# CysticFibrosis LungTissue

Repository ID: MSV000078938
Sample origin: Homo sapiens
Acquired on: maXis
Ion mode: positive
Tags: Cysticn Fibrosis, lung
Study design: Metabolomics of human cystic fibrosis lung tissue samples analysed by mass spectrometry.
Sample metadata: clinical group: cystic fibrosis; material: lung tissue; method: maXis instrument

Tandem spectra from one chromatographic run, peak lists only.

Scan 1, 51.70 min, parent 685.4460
mz,intensity
240.917,435
271.156,450
383.295,389
409.328,999
545.419,442
578.557,480
611.207,450
617.154,534
674.148,320
676.819,557
682.778,320
682.973,389
683.370,496
683.450,458

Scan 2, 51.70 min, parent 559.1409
mz,intensity
300.889,550
423.174,999
556.367,623

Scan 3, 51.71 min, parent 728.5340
mz,intensity
146.979,97
184.074,169
211.211,48
266.284,64
322.299,55
475.295,58
492.303,55
545.468,83
685.435,999
686.437,634
687.431,155
687.445,204
724.497,52
725.526,55

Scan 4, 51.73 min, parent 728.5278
mz,intensity
184.074,82
361.260,46
363.305,57
523.465,42
524.477,56
545.314,46
646.639,49
663.434,42
669.425,42
685.441,999
686.437,535
687.446,140
726.526,45
728.522,188

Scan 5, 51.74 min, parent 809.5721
mz,intensity
132.072,23
135.103,17
146.980,18
150.066,18
150.128,999
151.131,161
184.075,54
340.294,24
527.333,24
605.570,26
783.560,23
806.583,33
807.586,56
807.724,26

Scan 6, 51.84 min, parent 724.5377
mz,intensity
113.981,53
146.974,52
361.270,68
362.278,67
417.320,50
495.245,39
523.493,51
545.459,48
633.353,54
663.444,43
685.433,999
686.445,625
687.455,139
722.982,61

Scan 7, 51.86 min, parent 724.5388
mz,intensity
146.982,114
164.003,67
279.261,83
363.302,71
364.261,96
495.277,70
497.254,76
551.323,73
685.434,999
686.442,696
686.545,61
687.439,210
722.977,74
724.529,79

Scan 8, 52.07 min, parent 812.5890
mz,intensity
135.106,46
147.095,25
150.128,999
151.131,128
152.135,30
184.075,100
206.152,25
300.073,25
543.389,29
809.580,22
809.649,40
810.573,72
810.620,88
811.033,45

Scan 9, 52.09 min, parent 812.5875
mz,intensity
76.005,36
135.100,78
146.983,38
147.088,38
150.128,999
151.132,78
152.134,75
184.073,96
345.891,46
671.513,35
809.621,57
810.595,115
810.645,42
811.042,37

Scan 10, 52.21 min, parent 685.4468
mz,intensity
123.119,23
150.124,19
151.163,19
239.238,23
239.262,18
383.294,20
409.316,26
484.793,19
637.208,16
683.234,39
683.402,16
683.454,26
683.499,27
685.437,999

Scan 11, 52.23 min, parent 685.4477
mz,intensity
150.129,884
184.215,644
211.208,999
336.709,596
405.278,451
409.323,500
411.300,548
418.728,605
431.340,375
432.304,423
577.499,519
637.215,471
683.268,375
683.451,403

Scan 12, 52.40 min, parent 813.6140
mz,intensity
134.099,49
146.988,51
150.128,999
151.129,235
184.073,184
242.929,62
517.421,43
809.481,54
809.590,65
810.508,44
810.582,168
810.992,49
811.607,163
813.624,164

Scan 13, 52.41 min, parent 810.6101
mz,intensity
52.969,48
146.984,112
150.127,999
151.130,135
152.141,47
184.073,237
185.068,50
214.131,47
605.562,50
627.523,40
768.393,46
807.559,52
808.587,39
808.643,38

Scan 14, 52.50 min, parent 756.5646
mz,intensity
124.998,138
146.980,952
165.003,121
184.072,350
239.235,115
419.248,99
549.480,124
551.506,439
571.471,99
573.475,386
575.523,124
697.471,113
754.544,197
756.555,999

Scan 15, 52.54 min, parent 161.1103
mz,intensity
47.918,94
108.082,126
120.085,140
131.066,142
134.095,686
135.104,469
136.117,91
145.073,211
146.085,856
147.085,97
148.113,200
149.121,759
155.171,94
161.108,999

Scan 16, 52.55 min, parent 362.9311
mz,intensity
158.964,503
226.951,999
300.879,265
360.342,265
361.270,545
361.317,531

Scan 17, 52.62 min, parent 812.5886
mz,intensity
61.919,64
135.107,50
146.982,139
150.128,999
151.134,120
184.071,98
185.088,67
530.347,65
605.536,69
639.488,50
770.116,73
809.615,88
810.589,165
811.036,72

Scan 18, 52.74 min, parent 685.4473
mz,intensity
239.241,999
265.265,742
383.303,722
383.333,712
389.375,583
409.336,593
433.282,573
438.285,672
445.318,633
523.447,672
549.466,544
606.569,593
619.525,604
681.828,623

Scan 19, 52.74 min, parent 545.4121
mz,intensity
193.055,999
209.046,621
529.419,560
543.134,463

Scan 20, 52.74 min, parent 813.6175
mz,intensity
121.084,70
134.096,138
149.964,95
150.127,999
151.133,220
184.073,67
392.196,76
486.311,67
627.520,90
810.590,302
811.037,96
811.479,69
811.598,195
813.615,332

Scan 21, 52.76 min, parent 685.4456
mz,intensity
221.224,55
239.252,28
317.196,40
383.312,41
409.331,42
431.298,35
432.318,28
523.456,30
583.054,46
620.743,38
683.246,42
683.425,36
683.530,63
685.438,999

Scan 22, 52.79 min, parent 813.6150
mz,intensity
146.987,166
150.128,999
151.128,110
184.075,200
320.248,98
517.414,80
627.526,77
642.513,73
809.636,129
810.590,80
810.608,129
811.572,257
811.611,274
813.623,227

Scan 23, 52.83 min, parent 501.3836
mz,intensity
226.946,70
322.855,49
479.290,72
499.248,48
499.387,90
501.377,999

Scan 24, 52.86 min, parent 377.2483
mz,intensity
47.729,59
377.246,999

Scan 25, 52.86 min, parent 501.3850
mz,intensity
158.963,656
226.950,701
322.865,597
499.318,835
499.371,999

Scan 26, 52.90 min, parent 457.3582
mz,intensity
390.681,999
413.247,999
454.349,762
455.308,745

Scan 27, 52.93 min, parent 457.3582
mz,intensity
173.096,918
174.136,918
455.327,999

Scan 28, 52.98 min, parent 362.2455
mz,intensity
158.964,75
226.952,235
307.119,83
360.334,56
362.241,999

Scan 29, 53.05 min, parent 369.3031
mz,intensity
95.088,105
266.280,56
284.297,119
335.248,49
366.370,93
369.300,999

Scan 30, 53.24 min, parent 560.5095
mz,intensity
240.910,114
244.884,50
312.872,92
512.876,45
558.493,86
560.503,999

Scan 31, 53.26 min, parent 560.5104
mz,intensity
128.145,369
217.203,363
218.259,433
240.913,999
240.954,394
376.923,344
444.890,318
466.847,350
466.894,369
558.376,356

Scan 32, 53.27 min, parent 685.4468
mz,intensity
383.316,999
409.285,617
549.392,888
600.505,827
680.419,876
683.469,543

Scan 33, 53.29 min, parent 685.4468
mz,intensity
95.090,535
150.130,654
226.954,666
265.260,630
266.167,833
409.315,999
410.337,607
433.278,844
549.492,761
577.526,571
599.467,511
637.244,856
683.240,726
683.409,666

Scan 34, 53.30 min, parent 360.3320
mz,intensity
158.962,407
226.958,212
342.244,345
358.272,270
358.360,181
360.331,999

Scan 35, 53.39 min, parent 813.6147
mz,intensity
134.097,76
150.127,999
151.126,162
184.074,226
517.403,64
641.494,93
783.531,99
783.574,88
809.641,70
810.112,78
810.612,241
811.017,115
811.602,340
813.627,243

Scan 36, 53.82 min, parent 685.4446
mz,intensity
93.071,35
115.072,35
135.120,54
175.155,41
383.312,35
409.275,40
409.330,29
504.839,37
577.503,34
578.528,34
623.289,35
683.231,49
683.467,37
685.438,999

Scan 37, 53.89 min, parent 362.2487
mz,intensity
91.066,283
226.950,388
285.921,328
300.283,214
360.267,224
360.323,999

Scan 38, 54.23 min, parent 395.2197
mz,intensity
327.225,999
327.283,137
328.228,159
339.382,52
362.261,62
393.293,54
395.217,71

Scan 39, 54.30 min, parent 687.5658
mz,intensity
226.953,154
327.237,158
384.326,90
395.217,113
409.334,132
410.345,92
411.337,92
433.288,81
486.192,83
671.072,78
684.635,118
684.766,80
685.436,999
685.967,103

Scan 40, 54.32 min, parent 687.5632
mz,intensity
158.958,264
226.951,130
328.219,121
384.292,85
391.249,79
405.281,75
409.320,105
409.347,123
430.917,80
463.211,107
684.241,81
685.435,999
685.951,155
687.553,670

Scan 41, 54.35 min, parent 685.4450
mz,intensity
90.980,69
121.103,90
158.964,111
327.227,103
362.926,63
383.316,77
405.283,50
409.326,91
411.347,55
437.188,54
577.521,61
649.882,86
683.243,92
685.439,999

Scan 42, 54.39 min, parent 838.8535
mz,intensity
158.964,286
226.953,999
227.954,70
294.940,115
327.226,89
362.927,249
430.911,176
464.193,71
566.884,85
634.879,64
702.873,208
704.836,118
770.870,88
772.571,84

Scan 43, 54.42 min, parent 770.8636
mz,intensity
158.963,208
184.068,87
226.950,999
227.948,49
294.933,76
362.923,165
430.914,100
498.893,163
566.878,120
634.870,97
766.526,50
767.567,111
768.579,57
769.132,51

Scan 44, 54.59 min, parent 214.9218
mz,intensity
96.928,129
112.923,229
125.987,120
140.918,999
146.912,156
158.928,751
170.926,262
175.937,140
176.940,178
184.941,136
186.922,377
191.947,160
193.948,185
194.908,134

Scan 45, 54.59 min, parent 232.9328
mz,intensity
125.986,123
128.941,81
130.932,82
140.917,258
158.928,329
170.928,150
186.924,179
190.948,128
192.940,89
194.910,102
212.918,135
213.920,88
214.917,999
232.929,453

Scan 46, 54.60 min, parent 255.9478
mz,intensity
140.917,425
158.927,580
170.930,145
176.936,155
186.919,301
194.908,156
196.912,128
212.919,192
214.917,999
215.916,111
223.931,145
230.931,135
232.930,620
250.941,237

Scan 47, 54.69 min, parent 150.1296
mz,intensity
106.070,86
106.961,87
110.010,91
115.967,102
116.931,116
121.005,94
124.975,162
130.012,117
133.943,93
133.976,136
134.097,289
135.105,399
142.983,75
150.128,999

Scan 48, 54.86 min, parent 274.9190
mz,intensity
180.948,90
190.947,103
198.930,491
200.926,90
216.940,832
218.950,105
234.951,999
235.951,270
236.948,146
239.957,119
252.930,101
252.964,221
257.970,217
260.910,104

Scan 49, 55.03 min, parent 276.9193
mz,intensity
180.949,111
195.912,82
198.930,999
199.932,152
200.924,120
213.913,153
216.941,895
217.940,83
234.951,682
235.950,230
236.953,202
240.941,77
252.964,198
257.968,385
